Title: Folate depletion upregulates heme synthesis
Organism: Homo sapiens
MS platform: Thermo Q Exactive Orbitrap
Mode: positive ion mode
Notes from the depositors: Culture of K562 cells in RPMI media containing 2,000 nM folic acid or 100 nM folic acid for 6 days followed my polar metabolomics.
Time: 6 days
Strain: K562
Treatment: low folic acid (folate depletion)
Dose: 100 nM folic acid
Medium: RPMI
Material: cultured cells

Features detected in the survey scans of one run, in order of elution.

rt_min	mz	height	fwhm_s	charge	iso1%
2.65	260.113	6.8e5	17	-	-
2.65	91.054	4.5e5	21	-	-
2.65	129.066	4.1e5	13	-	-
2.65	282.118	3.3e5	17	-	-
2.65	243.061	3.1e5	34	-	-
2.65	346.096	3.1e5	17	-	-
2.65	355.064	3.0e5	11	-	-
2.65	267.061	2.9e5	15	-	-
2.65	176.071	2.6e5	11	-	-
2.69	113.023	1.4e6	15	-	-
2.69	173.045	1.3e6	15	-	-
2.69	285.001	1.3e6	15	-	-
2.69	291.009	9.3e5	19	-	-
2.69	312.092	9.1e5	21	-	-
2.69	76.039	6.2e5	24	-	-
2.69	317.048	5.0e5	21	-	-
2.69	157.050	5.0e5	15	-	-
2.69	279.119	4.4e5	34	-	-
2.69	282.060	3.9e5	21	-	-
2.69	168.123	3.5e5	9	-	-
2.69	309.072	3.3e5	9	-	-
2.69	334.077	3.2e5	21	-	-
2.69	402.103	2.7e5	19	-	-
2.73	156.029	1.5e6	24	-	-
2.73	251.016	1.5e6	19	-	-
2.73	191.055	1.4e6	15	-	-
2.73	261.108	1.0e6	26	-	-
2.73	187.024	6.8e5	17	-	-
2.73	340.124	6.7e5	28	-	-
2.73	140.071	6.0e5	36	-	-
2.73	130.086	5.3e5	15	-	-
2.73	304.300	5.1e5	39	-	-
2.73	350.048	4.6e5	15	-	-
2.73	119.034	4.3e5	15	-	-
2.73	226.119	3.8e5	26	-	-
2.73	87.052	3.7e5	9	-	-
2.73	282.109	3.5e5	17	-	-
2.73	318.130	3.2e5	21	-	-
2.73	125.023	3.0e5	13	-	-
2.73	121.040	2.8e5	9	-	-
2.73	159.029	2.4e5	9	-	-
2.73	126.019	2.4e5	13	-	-
2.73	364.124	2.4e5	11	-	-
2.76	210.076	1.1e6	17	-	-
2.76	146.045	1.1e6	13	-	-
2.76	225.051	8.7e5	15	-	-
2.76	193.061	6.9e5	19	-	-
2.76	275.087	5.4e5	45	-	-
2.76	249.135	3.4e5	15	-	-
2.76	124.039	3.1e5	24	-	-
2.76	159.077	3.1e5	26	-	-
2.76	205.082	2.7e5	13	-	-
2.80	217.107	1.5e6	26	-	-
2.80	325.103	1.4e6	24	1	25
2.80	238.071	1.0e6	19	-	-
2.80	305.087	1.0e6	15	-	-
2.80	166.014	6.5e5	17	-	-
2.80	235.118	5.6e5	26	-	-
2.80	206.045	4.8e5	17	-	-
2.80	162.040	4.1e5	9	-	-
2.80	384.114	4.0e5	15	-	-
2.80	195.029	3.9e5	15	-	-
2.80	175.050	3.6e5	13	-	-
2.80	115.050	3.0e5	9	-	-
2.80	311.145	3.0e5	15	-	-
2.80	194.093	2.9e5	9	-	-
2.80	245.066	2.9e5	24	-	-
2.80	251.066	2.7e5	19	-	-
2.80	290.123	2.7e5	11	-	-
2.80	215.056	2.7e5	15	-	-
2.80	100.039	2.3e5	9	-	-
2.83	154.050	1.4e6	13	-	-
2.83	181.050	7.3e5	17	-	-
2.83	164.034	5.9e5	34	-	-
2.83	154.098	5.5e5	13	-	-
2.83	237.040	4.9e5	13	-	-
2.83	145.061	4.7e5	13	-	-
2.83	151.087	4.6e5	26	-	-
2.83	214.119	4.5e5	17	-	-
2.83	196.024	4.1e5	15	-	-
2.83	280.175	3.8e5	21	-	-
2.83	314.181	3.5e5	21	-	-
2.83	249.037	3.1e5	11	-	-
2.83	305.135	3.0e5	17	-	-
2.83	244.043	3.0e5	9	-	-
2.83	140.034	2.4e5	47	-	-
2.83	165.042	2.4e5	9	-	-
2.83	199.061	2.3e5	11	-	-
2.83	297.154	2.3e5	13	-	-
2.83	266.065	2.2e5	13	-	-
2.83	315.082	2.1e5	13	-	-
2.83	161.092	2.1e5	9	-	-
2.83	347.109	2.0e5	13	-	-
2.83	342.103	1.9e5	9	-	-
2.83	333.129	1.9e5	19	-	-
2.87	197.045	1.1e6	15	-	-
2.87	238.119	7.9e5	15	-	-
2.87	109.076	7.7e5	19	-	-
2.87	206.066	6.8e5	17	-	-
2.87	183.040	6.7e5	17	-	-
2.87	168.077	6.4e5	13	-	-
2.87	353.098	5.7e5	21	-	-
2.87	276.108	4.7e5	32	-	-
2.87	203.103	3.4e5	41	-	-
2.87	286.056	3.1e5	32	-	-
2.87	344.098	2.6e5	21	-	-
2.87	297.037	2.5e5	9	-	-
2.87	293.076	2.4e5	11	-	-
2.87	201.051	2.3e5	11	-	-
2.87	96.044	2.3e5	9	-	-
2.87	151.039	2.2e5	13	-	-
2.87	217.071	2.2e5	9	-	-
2.87	213.099	2.0e5	9	-	-
2.87	181.061	2.0e5	22	-	-
2.87	268.093	1.9e5	19	-	-
2.87	287.124	1.9e5	9	-	-
2.87	170.081	1.8e5	21	-	-
2.87	165.066	1.5e5	13	-	-
2.90	156.066	1.2e6	37	-	-
2.90	233.077	1.2e6	13	-	-
2.90	128.071	8.2e5	15	-	-
2.90	283.110	5.7e5	9	-	-
2.90	338.108	4.3e5	39	-	-
2.90	292.067	3.6e5	22	-	-
2.90	155.074	3.4e5	11	-	-
2.90	143.045	3.4e5	13	-	-
2.90	273.080	3.1e5	19	-	-
2.90	194.045	2.9e5	43	-	-
2.90	186.040	2.8e5	11	-	-
2.90	236.077	2.5e5	17	-	-
2.90	340.078	2.5e5	13	-	-
2.90	326.087	2.4e5	15	-	-
2.90	433.146	2.2e5	13	-	-
2.90	231.069	2.1e5	17	-	-
2.90	338.342	2.0e5	19	-	-
2.90	308.098	1.8e5	6	-	-
2.94	257.029	8.8e5	17	-	-
2.94	142.061	7.7e5	11	-	-
2.94	296.098	7.2e5	21	-	-
2.94	358.114	6.5e5	17	-	-
2.94	174.055	6.4e5	15	-	-
2.94	108.068	6.1e5	13	-	-
2.94	97.076	5.3e5	11	-	-
2.94	110.035	5.1e5	13	-	-
2.94	414.103	3.1e5	13	-	-
2.94	362.108	3.1e5	22	-	-
2.94	195.077	3.0e5	26	-	-
2.94	297.022	2.9e5	17	-	-
2.94	153.030	2.8e5	9	-	-
2.94	293.098	2.6e5	11	-	-
2.94	339.082	2.5e5	24	-	-
2.94	214.091	2.0e5	26	-	-
2.94	348.129	2.0e5	15	-	-
2.94	360.129	2.0e5	17	-	-
2.98	79.021	1.1e6	11	-	-
2.98	270.061	9.7e5	32	-	-
2.98	155.076	4.4e5	13	-	-
2.98	238.082	4.2e5	34	-	-
2.98	107.061	2.7e5	13	-	-
3.01	125.035	1.2e6	17	-	-
3.01	109.040	1.0e6	13	-	-
3.01	147.077	4.3e5	24	-	-
3.01	315.032	3.4e5	17	-	-
3.01	99.008	2.1e5	9	-	-
3.01	300.119	1.9e5	22	-	-
3.01	167.045	1.9e5	11	-	-
3.05	196.061	1.5e6	15	-	-
3.05	180.077	9.1e5	11	-	-
3.05	601.102	6.9e5	24	-	-
3.05	191.093	5.2e5	15	-	-
3.05	287.088	3.5e5	43	-	-
3.05	290.135	2.5e5	17	-	-
3.05	210.040	2.5e5	9	-	-
3.05	313.067	2.4e5	22	-	-
3.05	304.067	2.0e5	22	-	-
3.05	233.066	2.0e5	15	-	-
3.05	368.155	1.8e5	11	-	-
3.05	186.059	1.6e5	9	-	-
3.08	240.050	1.4e6	17	-	-
3.08	258.061	1.1e6	41	-	-
3.08	299.088	9.3e5	24	-	-
3.08	158.045	7.2e5	24	-	-
3.08	187.108	5.7e5	13	-	-
3.08	431.080	5.4e5	17	-	-
3.08	357.093	4.7e5	30	-	-
3.08	376.088	4.7e5	30	-	-
3.08	173.092	4.6e5	47	-	-
3.08	257.113	4.2e5	26	-	-
3.08	221.113	4.2e5	15	-	-
3.08	409.098	3.8e5	15	-	-
3.08	178.123	3.6e5	43	-	-
3.08	340.114	3.5e5	22	-	-
3.08	173.132	3.3e5	11	-	-
3.08	123.092	3.1e5	11	-	-
3.08	393.114	3.0e5	11	-	-
3.08	394.135	2.9e5	19	-	-
3.08	177.128	2.7e5	22	-	-
3.08	317.098	2.6e5	37	-	-
3.08	172.133	2.5e5	30	-	-
3.08	342.082	2.4e5	28	-	-
3.08	170.093	2.4e5	15	-	-
3.08	129.066	2.3e5	15	-	-
3.08	482.093	2.2e5	17	-	-
3.08	226.035	2.0e5	13	-	-
3.08	328.103	2.0e5	24	-	-
3.08	249.072	1.9e5	9	-	-
3.08	270.097	1.9e5	11	-	-
3.08	154.045	1.7e5	9	-	-
3.08	375.104	1.5e5	9	-	-
3.12	97.040	1.5e6	11	-	-
3.12	178.071	1.5e6	15	-	-
3.12	222.097	1.4e6	37	-	-
3.12	237.087	8.9e5	19	-	-
3.12	454.156	7.8e5	15	-	-
3.12	314.087	7.0e5	19	-	-
3.12	426.125	6.8e5	19	-	-
3.12	137.035	6.5e5	24	-	-
3.12	115.050	5.7e5	11	-	-
3.12	140.082	5.1e5	15	-	-
3.12	74.024	3.2e5	9	-	-
3.12	118.050	2.7e5	30	-	-
3.12	369.103	2.5e5	11	-	-
3.12	334.113	2.4e5	28	-	-
3.12	282.060	2.3e5	11	-	-
3.12	192.051	1.8e5	11	-	-
3.16	272.040	7.3e5	17	-	-
3.16	326.049	4.0e5	19	-	-
3.16	208.108	3.9e5	19	-	-
3.16	160.024	2.4e5	9	-	-
3.16	303.082	2.3e5	32	-	-
3.16	253.128	2.2e5	15	-	-
3.16	150.066	2.0e5	13	-	-
3.16	161.092	1.9e5	9	-	-
3.19	261.061	1.4e6	30	-	-
3.19	144.982	9.0e5	17	-	-
3.19	132.066	8.9e5	13	-	-
3.19	296.060	8.9e5	11	-	-
3.19	160.061	8.6e5	45	-	-
3.19	349.124	7.7e5	17	-	-
3.19	116.071	7.0e5	28	-	-
3.19	218.083	6.0e5	13	-	-
3.19	175.072	6.0e5	22	-	-
3.19	327.082	4.8e5	22	-	-
3.19	319.129	4.2e5	15	-	-
3.19	279.145	4.2e5	19	-	-
3.19	412.109	3.4e5	24	-	-
3.19	380.119	3.3e5	45	-	-
3.19	360.093	2.4e5	24	-	-
3.19	336.093	2.1e5	26	-	-
3.19	217.118	2.1e5	11	-	-
3.19	267.061	2.1e5	19	-	-
3.19	364.088	1.9e5	11	-	-
3.19	315.082	1.8e5	11	-	-
3.19	130.086	1.6e5	13	-	-
3.19	170.118	1.6e5	11	-	-
3.23	143.082	1.4e6	15	-	-
3.23	217.034	1.3e6	13	-	-
3.23	248.113	6.7e5	22	-	-
3.23	230.102	6.2e5	22	-	-
3.23	189.087	6.0e5	13	-	-
3.23	214.035	5.9e5	22	-	-
3.23	212.103	5.3e5	13	-	-
3.23	159.077	3.7e5	11	-	-
3.23	146.981	3.6e5	17	-	-
3.23	236.103	3.4e5	15	-	-
3.23	239.016	3.4e5	9	-	-
3.23	339.140	2.7e5	19	-	-
3.23	293.098	2.4e5	11	-	-
3.23	282.109	2.2e5	9	-	-
3.23	321.082	2.2e5	19	-	-
3.23	239.103	2.1e5	19	-	-
3.23	309.108	1.9e5	11	-	-
3.23	205.061	1.7e5	9	-	-
3.23	338.156	1.7e5	9	-	-
3.26	274.092	1.3e6	17	-	-
3.26	126.055	1.2e6	13	-	-
3.26	194.092	1.2e6	15	-	-
3.26	276.071	1.1e6	30	-	-
3.26	285.072	1.0e6	19	-	-
3.26	206.103	9.2e5	24	-	-
3.26	266.135	6.3e5	13	-	-
3.26	196.108	4.5e5	15	-	-
3.26	384.150	4.1e5	26	-	-
3.26	169.050	3.8e5	15	-	-
3.26	198.087	3.6e5	9	-	-
3.26	356.182	3.6e5	11	-	-
3.26	239.066	3.5e5	41	-	-
3.26	269.113	3.4e5	32	-	-
3.26	176.034	3.3e5	11	-	-
3.26	284.197	3.1e5	37	-	-
3.26	315.130	3.0e5	19	-	-
3.26	280.103	2.8e5	17	-	-
3.26	223.072	2.6e5	30	-	-
3.26	97.076	2.5e5	9	-	-
3.26	165.066	2.5e5	19	-	-
3.26	95.060	2.3e5	11	-	-
3.26	221.104	2.3e5	9	-	-
3.26	384.093	2.2e5	13	-	-
3.26	339.264	2.0e5	28	-	-
3.26	306.082	1.7e5	17	-	-
3.26	211.181	1.7e5	24	-	-
3.30	231.098	1.0e6	24	-	-
3.30	245.063	9.0e5	11	-	-
3.30	245.077	7.9e5	43	-	-
3.30	350.126	6.0e5	11	-	-
3.30	420.131	5.0e5	9	-	-
3.30	544.130	4.2e5	15	-	-
3.30	306.118	4.0e5	28	-	-
3.30	361.074	3.3e5	17	-	-
3.30	316.065	3.3e5	37	-	-
3.30	226.082	2.3e5	9	-	-
3.30	374.108	2.0e5	9	-	-
3.30	806.570	1.9e5	11	-	-
3.30	303.072	1.8e5	9	-	-
3.30	161.096	1.6e5	15	-	-
3.33	300.092	9.7e5	22	-	-
3.33	294.082	9.4e5	32	-	-
3.33	516.099	8.1e5	19	-	-
3.33	266.114	7.4e5	15	-	-
3.33	143.034	6.1e5	17	-	-
3.33	127.039	5.9e5	15	-	-
3.33	360.129	5.9e5	19	-	-
3.33	194.084	5.5e5	17	-	-
3.33	204.051	4.3e5	15	-	-
3.33	356.119	4.3e5	26	-	-
3.33	145.097	4.0e5	11	-	-
3.33	126.066	3.9e5	24	-	-
3.33	426.178	3.7e5	9	-	-
3.33	368.155	3.4e5	13	-	-
3.33	184.085	3.3e5	11	-	-
3.33	301.055	2.9e5	11	-	-
3.33	419.130	2.8e5	15	-	-
3.33	275.124	2.6e5	39	-	-
3.33	315.119	2.5e5	30	-	-
3.33	299.095	2.4e5	17	-	-
3.33	744.554	2.4e5	37	-	-
3.33	218.114	2.3e5	9	-	-
3.33	267.098	2.2e5	24	-	-
3.33	205.071	2.1e5	11	-	-
3.37	392.136	1.1e6	11	-	-
3.37	458.130	1.1e6	15	1	20
3.37	277.016	1.0e6	22	-	-
3.37	185.082	1.0e6	24	-	-
3.37	429.103	1.0e6	15	-	-
3.37	364.105	1.0e6	13	-	-
3.37	189.040	9.3e5	17	-	-
3.37	330.084	8.3e5	15	-	-
3.37	271.064	7.6e5	17	-	-
3.37	255.034	7.5e5	15	-	-
3.37	564.120	6.6e5	19	-	-
3.37	221.077	6.3e5	15	-	-
3.37	340.124	5.7e5	19	-	-
3.37	398.147	5.0e5	13	-	-
3.37	434.058	4.4e5	15	-	-
3.37	345.079	4.4e5	13	-	-
3.37	129.035	4.2e5	13	-	-
3.37	588.138	2.8e5	9	-	-
3.37	111.008	2.7e5	13	-	-
3.37	352.122	2.7e5	11	-	-
3.37	391.139	2.6e5	11	-	-
3.37	305.098	2.5e5	11	-	-
3.37	464.158	2.2e5	9	-	-
3.37	353.063	2.2e5	15	-	-
3.37	521.054	2.0e5	9	-	-
3.41	200.056	1.4e6	22	-	-
3.41	290.093	1.2e6	11	-	-
3.41	483.168	1.0e6	13	-	-
3.41	294.099	1.0e6	11	-	-
3.41	249.078	9.0e5	13	-	-
3.41	435.054	8.1e5	15	-	-
3.41	512.196	7.8e5	13	-	-
3.41	457.134	5.9e5	15	-	-
3.41	382.188	5.5e5	13	-	-
3.41	231.067	5.4e5	15	-	-
3.41	177.057	5.4e5	15	-	-
3.41	209.092	4.2e5	30	-	-
3.41	220.093	4.0e5	15	-	-
3.41	219.098	3.9e5	22	-	-
3.41	347.054	3.9e5	11	-	-
3.41	119.061	3.5e5	15	-	-
3.41	329.050	3.3e5	13	-	-
3.41	236.077	3.2e5	22	-	-
3.41	141.036	2.7e5	9	-	-
3.41	339.060	2.6e5	9	-	-
3.41	517.103	2.6e5	9	-	-
3.41	355.114	2.5e5	47	-	-
3.41	312.083	2.3e5	11	-	-
3.44	190.071	1.3e6	17	-	-
3.44	148.061	1.2e6	15	-	-
3.44	119.034	1.1e6	15	-	-
3.44	418.098	9.9e5	19	-	-
3.44	283.043	9.8e5	19	-	-
3.44	253.139	7.1e5	9	-	-
3.44	500.174	6.8e5	15	-	-
3.44	105.055	6.1e5	15	-	-
3.44	411.178	5.5e5	13	-	-
3.44	381.086	5.0e5	13	-	-
3.44	171.040	4.8e5	17	-	-
3.44	276.077	4.2e5	9	-	-
3.44	176.092	3.9e5	15	-	-
